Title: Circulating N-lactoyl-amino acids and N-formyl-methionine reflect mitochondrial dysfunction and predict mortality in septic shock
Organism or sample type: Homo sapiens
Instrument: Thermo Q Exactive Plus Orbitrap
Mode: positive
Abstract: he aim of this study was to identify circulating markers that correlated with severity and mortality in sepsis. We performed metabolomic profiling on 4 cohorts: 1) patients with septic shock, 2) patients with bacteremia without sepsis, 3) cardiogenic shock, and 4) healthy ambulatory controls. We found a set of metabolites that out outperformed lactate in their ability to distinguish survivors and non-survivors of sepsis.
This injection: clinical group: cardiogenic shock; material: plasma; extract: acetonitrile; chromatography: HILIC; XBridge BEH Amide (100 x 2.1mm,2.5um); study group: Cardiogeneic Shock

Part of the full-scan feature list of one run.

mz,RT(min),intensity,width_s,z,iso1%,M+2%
95.085,3.91,3.6e5,7,-,-,-
119.086,3.91,3.0e5,7,-,-,-
168.066,3.91,2.6e5,6,-,-,-
544.311,3.91,2.4e5,9,1,31,-
109.101,3.91,2.2e5,7,-,-,-
191.048,3.91,2.2e5,5,-,-,-
155.107,3.91,1.8e5,7,-,-,-
173.130,3.91,1.4e5,6,-,-,-
963.003,3.91,1.3e5,5,-,-,-
255.149,3.91,1.0e5,6,-,-,-
549.266,3.91,1.0e5,7,-,-,-
93.070,3.91,9.7e4,7,-,-,-
162.058,3.91,9.3e4,7,-,-,-
440.213,3.91,7.0e4,5,-,-,-
186.112,3.91,6.8e4,7,-,-,-
300.180,3.91,5.9e4,7,-,-,-
482.229,3.91,5.8e4,6,-,-,-
319.129,3.91,5.3e4,5,-,-,-
188.092,3.91,5.3e4,16,-,-,-
140.903,3.91,5.2e4,12,-,-,-
163.054,3.91,4.8e4,23,-,-,-
258.818,3.91,4.8e4,15,-,-,-
436.244,3.91,4.2e4,5,-,-,-
136.112,3.91,3.7e4,6,-,-,-
106.065,3.91,3.6e4,5,-,-,-
170.093,3.91,3.6e4,17,-,-,-
186.891,3.91,3.4e4,7,-,-,-
189.087,3.91,3.3e4,9,-,-,-
149.071,3.91,3.1e4,22,-,-,-
80.948,3.93,8.3e5,15,-,-,-
134.027,3.93,5.0e5,6,1,7,-
224.128,3.93,4.8e5,6,1,12,-
434.228,3.93,4.4e5,5,-,-,-
152.071,3.93,3.4e5,7,1,11,-
82.945,3.93,3.1e5,14,-,-,-
245.092,3.93,3.1e5,6,1,14,-
203.081,3.93,2.7e5,7,-,-,-
221.092,3.93,2.1e5,7,-,-,-
88.022,3.93,2.0e5,7,-,-,-
104.071,3.93,1.8e5,52,-,-,-
220.108,3.93,1.4e5,25,-,-,-
445.160,3.93,1.3e5,15,1,30,-
198.862,3.93,1.2e5,12,-,-,-
128.933,3.93,1.2e5,17,-,-,-
170.081,3.93,1.0e5,9,-,-,-
196.865,3.93,9.8e4,12,-,-,-
444.152,3.93,9.0e4,14,-,-,-
173.165,3.93,8.9e4,5,-,-,-
343.005,3.93,8.0e4,14,-,-,-
237.087,3.93,7.0e4,5,-,-,-
138.906,3.93,7.0e4,14,-,-,-
158.060,3.93,6.7e4,6,-,-,-
443.144,3.93,6.3e4,15,-,-,-
287.100,3.93,6.3e4,14,-,-,-
217.097,3.93,5.9e4,5,-,-,-
345.003,3.93,5.9e4,14,-,-,-
155.045,3.93,5.6e4,6,-,-,-
314.779,3.93,4.7e4,14,-,-,-
341.008,3.93,4.1e4,11,-,-,-
339.038,3.93,4.0e4,11,-,-,-
291.070,3.93,3.9e4,7,-,-,-
244.850,3.93,3.9e4,10,-,-,-
720.018,3.93,3.4e4,11,-,-,-
110.096,3.93,3.3e4,5,-,-,-
120.056,3.93,3.2e4,19,-,-,-
347.961,3.93,3.1e4,7,-,-,-
321.156,3.96,2.7e5,8,1,19,-
96.922,3.96,2.3e5,14,-,-,-
301.058,3.96,2.1e5,5,1,17,-
125.071,3.96,1.5e5,23,-,-,-
501.262,3.96,1.3e5,5,-,-,-
174.112,3.96,1.2e5,6,-,-,-
98.919,3.96,8.4e4,15,-,-,-
112.896,3.96,6.6e4,15,-,-,-
158.118,3.96,6.3e4,5,-,-,-
571.248,3.96,5.1e4,6,-,-,-
270.170,3.96,4.5e4,10,-,-,-
162.076,3.96,4.0e4,22,-,-,-
200.859,3.96,3.7e4,11,-,-,-
272.794,3.96,3.6e4,12,-,-,-
246.847,3.96,3.4e4,7,-,-,-
75.055,3.98,1.7e5,48,-,-,-
183.069,3.98,1.6e5,9,-,-,-
307.067,3.98,4.2e4,5,-,-,-
275.106,3.98,4.0e4,9,-,-,-
651.964,4.00,6.8e4,6,-,-,-
176.037,4.00,5.9e4,6,-,-,-
393.172,4.00,5.5e4,10,-,-,-
474.321,4.00,5.3e4,7,-,-,-
132.102,4.00,4.3e4,25,-,-,-
100.112,4.02,2.6e5,20,-,-,-
307.019,4.02,2.3e5,5,-,-,-
104.992,4.02,1.6e5,12,-,-,-
73.076,4.02,1.3e5,9,-,-,-
195.088,4.02,6.1e4,7,-,-,-
136.048,4.02,5.7e4,9,-,-,-
130.930,4.02,3.7e4,11,-,-,-
673.946,4.02,3.5e4,5,-,-,-
88.058,4.02,3.1e4,14,-,-,-
244.154,4.04,5.1e5,7,-,-,-
